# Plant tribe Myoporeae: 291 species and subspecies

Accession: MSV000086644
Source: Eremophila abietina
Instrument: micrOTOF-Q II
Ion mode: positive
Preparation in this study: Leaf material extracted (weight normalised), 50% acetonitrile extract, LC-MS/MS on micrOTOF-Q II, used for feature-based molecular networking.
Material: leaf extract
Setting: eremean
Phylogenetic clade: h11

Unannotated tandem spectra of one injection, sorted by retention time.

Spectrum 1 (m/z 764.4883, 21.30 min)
"m/z","int"
"381.2286","100"
"363.2132","73"
"382.2326","26"
"364.2158","22"
"165.1251","17"
"349.2335","14"
"331.1951","11"
"349.2018","9"
"137.1321","9"
"181.0780","9"
"345.2061","9"
"367.2485","9"
"167.0742","8"
"147.1175","6"
"313.1867","6"
"363.3269","6"
"183.1341","5"
"185.0812","5"
"383.2311","4"
"365.2160","4"
"121.1004","4"
"335.2348","4"
"333.2371","4"
"303.2006","4"
"282.1928","4"
"446.4387","4"
"347.2483","4"
"350.2266","3"
"370.2012","3"
"265.1255","3"
"375.2037","3"
"241.0692","3"
"313.2364","3"
"346.1964","3"

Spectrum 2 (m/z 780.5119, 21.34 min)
"m/z","int"
"745.4848","100"
"347.2210","41"
"746.4929","38"
"379.2460","31"
"397.2561","28"
"349.2387","22"
"348.2266","15"
"747.4978","11"
"365.2325","10"
"367.2469","10"
"331.2244","10"
"398.2573","8"
"380.2516","7"
"763.5075","6"
"713.4508","6"
"350.2314","5"
"317.2116","5"
"395.2407","5"
"345.2433","4"
"299.2007","4"
"761.4921","4"
"350.2675","4"
"762.4797","4"
"403.2359","4"
"179.1040","4"
"368.2509","3"
"714.4803","3"
"745.7953","3"
"764.5010","3"
"377.3535","3"
"211.1701","2"
"346.2134","2"
"764.5403","2"
"377.2307","2"
"744.4638","2"
"732.4771","2"

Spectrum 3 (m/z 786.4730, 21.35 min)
"m/z","int"
"786.4756","100"
"489.4194","5"
"132.1087","5"

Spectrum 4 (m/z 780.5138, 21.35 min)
"m/z","int"
"745.4870","100"
"347.2178","57"
"746.4879","49"
"379.2497","32"
"349.2362","21"
"397.2615","17"
"367.2478","13"
"747.4938","10"
"348.2259","10"
"331.2268","9"
"365.2309","8"
"380.2545","6"
"398.2570","6"
"350.2427","5"
"317.2090","5"
"763.4925","4"
"764.5010","4"
"746.6882","4"
"713.4752","3"
"329.2099","3"
"297.1817","3"
"361.2378","3"
"313.2151","3"
"745.7626","2"
"315.1997","2"
"330.2162","2"
"368.2523","2"
"299.2078","2"
"748.5349","2"
"731.4781","2"
"161.1455","2"
"361.2809","2"
"732.4991","2"
"713.5514","2"
"300.2071","2"
"319.2343","2"

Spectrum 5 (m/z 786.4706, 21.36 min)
"m/z","int"
"786.4756","100"
"701.2115","4"
"433.2882","4"

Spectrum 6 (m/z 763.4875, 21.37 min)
"m/z","int"
"745.4833","100"
"347.2192","82"
"379.2471","39"
"746.4922","30"
"349.2355","29"
"348.2240","20"
"331.2315","18"
"397.2614","14"
"381.2415","13"
"315.1884","11"
"747.5011","11"
"380.2434","10"
"365.2346","10"
"317.2052","9"
"367.2408","9"
"329.2063","8"
"363.2136","8"
"350.2369","7"
"398.3009","6"
"313.2124","6"
"332.2169","5"
"351.2490","5"
"165.1259","5"
"713.4573","5"
"175.1496","5"
"272.2119","5"
"299.2000","5"
"316.1957","5"
"366.2376","4"
"271.2057","4"
"714.4559","4"
"177.1571","4"
"127.1090","4"
"275.1545","3"
"303.2384","3"
"289.1677","3"

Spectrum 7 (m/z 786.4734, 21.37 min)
"m/z","int"
"786.4838","100"
"784.1257","4"
"585.0220","3"
"621.5956","3"

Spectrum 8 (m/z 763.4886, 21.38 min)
"m/z","int"
"347.2209","100"
"745.4860","66"
"746.4977","47"
"379.2444","35"
"349.2351","26"
"348.2229","23"
"331.2239","10"
"315.2004","10"
"397.2549","10"
"365.2291","10"
"329.2113","9"
"747.4835","9"
"367.2505","8"
"380.2531","8"
"381.2258","6"
"317.2136","5"
"299.2137","5"
"350.2352","5"
"747.5958","4"
"253.2008","4"
"381.2830","4"
"297.1823","4"
"713.4618","4"
"368.2553","4"
"332.2309","4"
"271.2017","4"
"287.1939","3"
"301.2257","3"
"333.2049","3"
"175.1514","3"
"300.1992","3"
"351.2329","3"
"366.2607","3"
"714.4789","3"
"313.2096","3"
"332.2804","3"

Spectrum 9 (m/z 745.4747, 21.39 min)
"m/z","int"
"347.2208","100"
"348.2281","26"
"349.2390","24"
"315.1829","15"
"331.2253","15"
"379.2438","12"
"299.2058","11"
"345.2176","10"
"329.2222","10"
"317.2140","9"
"380.2498","7"
"303.2303","7"
"175.1481","6"
"301.2145","6"
"253.1904","6"
"320.2276","6"
"298.1948","5"
"319.1756","5"
"313.2189","5"
"319.2131","5"
"350.2380","5"
"271.2509","5"
"329.2704","4"
"574.4594","4"
"297.1620","4"

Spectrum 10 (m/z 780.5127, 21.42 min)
"m/z","int"
"745.4871","100"
"746.4894","49"
"347.2217","40"
"379.2460","26"
"780.5165","23"
"397.2591","17"
"349.2363","15"
"747.4870","11"
"367.2440","11"
"348.2231","10"
"380.2478","6"
"365.2333","5"
"398.2575","5"
"331.2257","5"
"317.2115","5"
"350.2419","4"
"763.5112","3"
"368.2495","3"
"315.1951","3"
"713.4533","3"
"329.2127","2"
"299.1945","2"
"731.4680","2"
"764.4951","2"
"271.1964","2"
"332.2298","2"
"361.2375","2"
"313.2048","2"
"714.4450","1"
"366.2374","1"
"297.1851","1"
"748.4856","1"
"287.2081","1"
"175.1474","1"
"745.8566","1"

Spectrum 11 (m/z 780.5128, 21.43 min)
"m/z","int"
"745.4877","100"
"746.4894","42"
"347.2209","36"
"379.2470","24"
"780.5200","16"
"397.2586","15"
"349.2374","14"
"747.4891","10"
"367.2445","9"
"348.2251","7"
"380.2507","6"
"365.2328","5"
"763.5010","4"
"713.4575","4"
"331.2263","4"
"398.2628","3"
"317.2084","3"
"315.1921","3"
"350.2395","3"
"764.5023","2"
"361.2297","2"
"731.4660","2"
"299.2003","2"
"368.2498","2"
"714.4808","1"
"713.5318","1"
"366.2375","1"
"748.4888","1"
"763.6013","1"
"271.2160","1"
"381.2614","1"

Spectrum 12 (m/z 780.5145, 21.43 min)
"m/z","int"
"745.4860","100"
"746.4888","42"
"347.2203","37"
"379.2476","26"
"780.5230","21"
"349.2355","17"
"397.2567","16"
"747.4948","9"
"348.2248","8"
"367.2493","8"
"380.2529","7"
"331.2260","6"
"713.4694","4"
"365.2315","4"
"398.2569","4"
"350.2393","4"
"315.1983","4"
"763.4965","3"
"317.2133","3"
"329.2166","3"
"764.5145","2"
"368.2496","2"
"299.1986","2"
"271.2078","2"
"361.2302","2"
"366.2287","2"
"731.4707","2"
"714.4609","2"
"732.4988","1"
"748.5258","1"
"399.2641","1"
"332.2339","1"
"379.3685","1"
"313.2146","1"

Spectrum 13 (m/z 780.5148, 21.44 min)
"m/z","int"
"745.4853","100"
"746.4940","41"
"347.2226","37"
"379.2462","29"
"780.5256","17"
"349.2366","16"
"397.2565","15"
"747.4890","10"
"348.2252","10"
"367.2471","7"
"331.2248","5"
"380.2554","5"
"713.4683","4"
"350.2381","4"
"763.4858","3"
"365.2355","3"
"398.2611","3"
"317.2117","3"
"368.2481","3"
"329.2038","2"
"315.1994","2"
"299.2034","2"
"764.4996","2"
"361.2425","2"
"748.5130","1"
"297.1797","1"
"287.2008","1"
"333.2032","1"
"381.2568","1"
"332.2289","1"
"732.4576","1"
"271.2036","1"
"399.2641","1"
"714.4855","1"

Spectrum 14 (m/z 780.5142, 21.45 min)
"m/z","int"
"745.4864","100"
"746.4895","55"
"347.2224","38"
"379.2464","29"
"780.5258","21"
"397.2571","17"
"349.2364","16"
"367.2453","11"
"747.4995","11"
"348.2227","11"
"331.2249","6"
"380.2517","6"
"365.2310","5"
"398.2617","5"
"299.2016","4"
"350.2419","4"
"713.4678","4"
"763.4977","3"
"368.2506","3"
"317.2103","3"
"745.7373","3"
"315.1916","3"
"271.2035","2"
"764.4960","2"
"329.2202","2"
"361.2427","2"
"731.4757","2"
"714.4685","2"
"313.2177","2"
"287.1935","2"
"748.4858","1"
"318.2090","1"
"366.2380","1"
"253.1952","1"
"381.2504","1"
"333.2041","1"

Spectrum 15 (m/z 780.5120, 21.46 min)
"m/z","int"
"745.4851","100"
"746.4866","46"
"347.2209","38"
"379.2492","24"
"780.5233","18"
"349.2356","16"
"397.2584","16"
"747.4884","12"
"348.2248","9"
"367.2480","8"
"380.2453","7"
"365.2250","5"
"331.2257","5"
"315.1929","4"
"317.2099","4"
"398.2608","4"
"350.2433","3"
"332.2274","3"
"361.2334","3"
"713.4496","3"
"763.5078","2"
"746.7195","2"
"299.1984","2"
"368.2453","2"
"714.4534","2"
"329.2117","2"
"313.2118","2"
"731.4872","2"
"764.5233","2"
"271.1992","1"
"366.2344","1"
"748.4806","1"
"732.4620","1"
"297.1897","1"

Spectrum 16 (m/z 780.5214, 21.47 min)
"m/z","int"
"745.4823","100"
"746.4898","44"
"347.2207","39"
"379.2448","33"
"780.5249","21"
"349.2365","17"
"397.2596","13"
"747.4851","10"
"367.2468","10"
"380.2551","8"
"348.2285","7"
"331.2269","6"
"398.2547","4"
"365.2287","4"
"763.4959","4"
"713.4589","4"
"350.2425","3"
"714.4698","3"
"368.2519","3"
"764.5225","3"
"315.1960","2"
"299.1960","2"
"381.2614","2"
"317.2117","2"
"329.2242","2"
"747.6617","2"
"713.5522","2"
"361.2480","2"
"732.4569","2"
"313.2144","2"
"731.4855","2"
"333.2130","1"
"332.2326","1"
"297.1856","1"
"253.1902","1"
"301.2253","1"

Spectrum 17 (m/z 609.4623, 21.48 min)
"m/z","int"
"319.2253","100"
"301.2119","67"
"283.2072","33"
"302.2234","26"
"337.2340","23"
"320.2328","22"
"273.2325","14"
"223.1405","13"
"355.2416","12"
"179.1441","12"
"291.2274","12"
"173.1270","10"
"245.1518","10"
"284.2125","10"
"255.2090","9"
"187.1462","9"
"133.0960","8"
"139.0698","8"
"265.1942","7"
"208.1399","7"
"207.1311","7"
"163.1454","7"
"95.0844","6"
"338.2371","6"
"177.1269","6"
"121.1000","6"
"107.0853","6"
"292.2560","5"
"147.1101","5"
"149.1270","5"
"321.2319","5"
"241.1596","5"
"574.4555","5"
"139.1112","5"
"259.1761","5"
"123.1203","5"

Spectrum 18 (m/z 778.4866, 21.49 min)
"m/z","int"
"745.4890","100"
"347.2222","45"
"746.4948","33"
"379.2474","26"
"397.2567","15"
"349.2415","13"
"348.2252","8"
"763.5131","7"
"743.4627","7"
"331.2284","6"
"367.2510","6"
"380.2517","6"
"365.2355","4"
"744.4684","4"
"713.4717","4"
"745.7468","3"
"747.4943","3"
"731.4789","3"
"363.2092","3"
"329.2139","3"
"317.2086","2"
"315.1920","2"
"368.2412","2"
"398.2563","2"
"301.2217","2"
"361.2323","2"
"397.3696","2"
"350.2336","2"
"347.3650","2"
"297.1857","1"
"299.1935","1"
"366.2381","1"
"299.2508","1"
"743.6693","1"
"764.4830","1"
"321.2364","1"

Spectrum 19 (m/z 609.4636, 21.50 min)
"m/z","int"
"301.2160","100"
"319.2283","79"
"283.2020","32"
"302.2196","27"
"320.2314","24"
"337.2397","21"
"355.2469","16"
"273.2140","16"
"291.2343","16"
"255.2104","12"
"109.1008","9"
"223.1328","9"
"245.1470","9"
"265.1941","8"
"173.1396","8"
"179.1016","7"
"133.0985","7"
"147.1156","6"
"338.2893","6"
"256.2057","6"
"274.2252","6"
"153.1281","6"
"159.1186","6"
"338.2388","6"
"135.1170","6"
"123.1201","5"
"175.1463","5"
"191.1488","5"
"149.0933","5"
"213.1626","5"
"237.2251","5"
"107.0839","5"
"292.2380","5"
"555.4600","4"
"161.1282","4"
"187.1515","4"

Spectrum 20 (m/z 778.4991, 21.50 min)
"m/z","int"
"745.4859","100"
"347.2216","43"
"746.4876","30"
"379.2440","25"
"397.2554","17"
"349.2386","16"
"743.4709","13"
"367.2442","9"
"744.4676","8"
"365.2285","7"
"331.2267","7"
"348.2244","7"
"763.4972","5"
"380.2465","4"
"315.2107","4"
"713.4600","4"
"317.2052","3"
"299.1994","3"
"123.1161","3"
"350.2459","3"
"398.2556","3"
"745.7812","3"
"365.2896","3"
"743.6580","3"
"744.6270","2"
"287.2012","2"
"713.5953","2"
"303.2289","2"
"363.2364","2"
"731.5225","2"
"395.2345","2"
"297.1960","2"
"301.2103","2"
"361.2365","2"
"764.5124","2"
"747.5192","2"

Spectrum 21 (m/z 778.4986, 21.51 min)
"m/z","int"
"745.4847","100"
"347.2215","58"
"379.2458","34"
"746.4823","32"
"743.4734","26"
"349.2343","21"
"397.2563","18"
"744.4857","11"
"365.2252","9"
"367.2488","9"
"348.2235","7"
"763.4818","5"
"380.2469","5"
"331.2257","5"
"745.7301","5"
"778.5096","5"
"315.1971","4"
"713.4584","4"
"395.2391","3"
"363.2270","3"
"764.5215","3"
"713.5314","3"
"398.2647","3"
"313.2184","3"
"299.1984","3"
"329.2336","2"
"396.2561","2"
"153.1271","2"
"714.4576","2"
"731.4519","2"
"317.2084","2"
"181.1271","2"
"269.1875","2"
"321.2014","2"
"743.7221","2"
"314.2087","2"

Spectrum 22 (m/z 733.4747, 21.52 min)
"m/z","int"
"395.2430","100"
"319.2222","91"
"363.2153","53"
"396.2414","32"
"364.2183","16"
"320.2332","15"
"345.2025","14"
"379.2344","11"
"137.1367","10"
"347.2200","10"
"339.2390","10"
"301.2141","9"
"348.2206","9"
"349.2494","9"
"331.1812","9"
"321.2516","8"
"322.2489","8"
"379.2685","8"
"313.1797","7"
"377.2418","7"
"396.3453","7"
"165.1235","7"
"304.2289","7"
"317.2229","7"
"183.1350","6"
"380.2668","6"
"183.1103","6"
"321.2224","6"
"397.2522","5"
"464.7575","5"

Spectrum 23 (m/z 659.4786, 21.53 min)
"m/z","int"
"659.4850","100"
"339.2520","99"
"321.2393","96"
"303.2344","78"
"285.2206","46"
"641.4734","44"
"340.2556","38"
"304.2350","20"
"322.2401","19"
"623.4657","16"
"642.4677","14"
"123.1169","13"
"267.2080","12"
"257.2243","10"
"286.2303","8"
"641.5975","7"
"273.2127","6"
"255.2159","6"
"227.1833","5"
"109.0970","5"
"161.1346","5"
"201.1622","5"
"215.1426","5"
"447.9497","5"
"149.1395","5"
"151.1119","5"
"97.1017","5"
"121.0946","4"
"301.2357","4"
"624.4739","4"
"275.2337","4"
"291.2355","4"
"268.1974","4"
"133.1015","4"
"233.1870","4"
"105.0711","4"

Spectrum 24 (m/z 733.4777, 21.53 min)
"m/z","int"
"395.2430","100"
"319.2251","65"
"363.2150","54"
"396.2500","22"
"320.2326","18"
"364.2148","14"
"321.2432","11"
"345.2020","10"
"181.0827","7"
"301.2159","7"
"165.1263","6"
"348.2289","6"
"347.2173","6"
"167.0713","5"
"303.2313","5"
"339.2697","5"
"379.2488","5"
"331.1908","5"
"381.2318","4"
"183.1450","4"
"399.2146","4"
"209.0708","4"
"397.2416","3"
"121.0732","3"
"107.0937","3"
"169.1358","3"
"318.7919","3"
"299.2216","3"
"147.1179","3"
"346.2043","3"
"137.1322","3"
"351.2416","3"

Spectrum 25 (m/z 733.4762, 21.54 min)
"m/z","int"
"395.2427","100"
"319.2254","73"
"363.2151","48"
"396.2444","25"
"320.2302","18"
"364.2163","14"
"301.2096","9"
"137.1312","9"
"181.0856","8"
"165.1263","6"
"321.2415","6"
"335.2167","5"
"331.1945","5"
"397.2442","5"
"397.2900","4"
"339.2493","4"
"364.2686","4"
"381.2231","4"
"345.2089","4"
"313.2208","4"
"348.2154","4"
"347.2211","3"
"313.1889","3"
"365.2346","3"
"183.1013","3"
"379.2378","3"
"332.2091","2"
"107.0780","2"
"348.2654","2"
"227.1447","2"
"285.2368","2"
"239.1785","2"
"413.2401","2"
"303.2020","2"
"336.2055","2"
"199.1596","2"

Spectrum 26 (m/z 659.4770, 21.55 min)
"m/z","int"
"303.2308","100"
"659.4838","90"
"321.2412","89"
"339.2521","76"
"641.4716","31"
"285.2212","27"
"123.1148","19"
"304.2321","18"
"340.2557","17"
"322.2471","17"
"267.2090","15"
"642.4821","12"
"623.4666","12"
"286.2224","11"
"109.0981","6"
"291.2291","5"
"275.2298","5"
"268.2147","4"
"319.2214","4"
"257.2250","4"
"247.1646","4"
"624.4658","4"
"135.1158","4"
"121.1005","4"
"95.0852","3"
"147.1164","3"
"273.2225","3"
"605.4488","3"
"131.0832","2"
"105.0679","2"
"233.1495","2"
"163.1098","2"
"137.1335","2"
"81.0692","2"
"107.0844","2"
"221.1564","2"

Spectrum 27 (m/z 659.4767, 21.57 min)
"m/z","int"
"659.4850","100"
"321.2416","100"
"303.2304","98"
"339.2518","84"
"641.4750","35"
"285.2203","30"
"340.2545","21"
"322.2444","19"
"304.2318","17"
"642.4710","16"
"623.4600","14"
"267.2102","10"
"123.1167","10"
"286.2228","9"
"257.2237","6"
"643.4719","5"
"149.1299","4"
"268.2115","4"
"291.2235","4"
"109.1006","4"
"221.1503","4"
"193.1185","4"
"275.2381","3"
"319.2158","3"
"247.1636","3"
"135.1168","3"
"121.1007","3"
"273.2183","3"
"624.4701","3"
"95.0846","3"
"233.1510","3"
"145.0974","2"
"81.0690","2"
"161.1279","2"
"211.1493","2"
"217.1572","2"

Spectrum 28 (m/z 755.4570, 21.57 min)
"m/z","int"
"755.4651","100"
"417.2250","17"
"184.0959","5"
"361.2263","5"
"319.2340","4"

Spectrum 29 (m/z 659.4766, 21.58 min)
"m/z","int"
"659.4832","100"
"303.2309","91"
"339.2511","86"
"321.2409","81"
"641.4717","36"
"285.2210","30"
"340.2557","25"
"322.2441","18"
"642.4740","17"
"304.2375","16"
"123.1155","16"
"267.2079","11"
"623.4708","10"
"257.2260","7"
"286.2279","6"
"624.4839","4"
"95.0854","3"
"291.2279","3"
"247.1732","3"
"233.1477","3"
"135.1164","3"
"163.1475","3"
"273.2216","3"
"643.4686","2"
"175.1499","2"
"319.2345","2"
"133.0985","2"
"147.1187","2"
"268.2114","2"
"109.1038","2"
"215.1403","2"
"225.1508","2"
"605.4482","2"
"221.1564","2"
"642.6525","2"
"149.1323","2"

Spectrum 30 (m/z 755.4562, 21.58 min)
"m/z","int"
"755.4642","100"
"417.2168","15"
"361.2389","5"
"417.2924","4"
"715.4004","3"
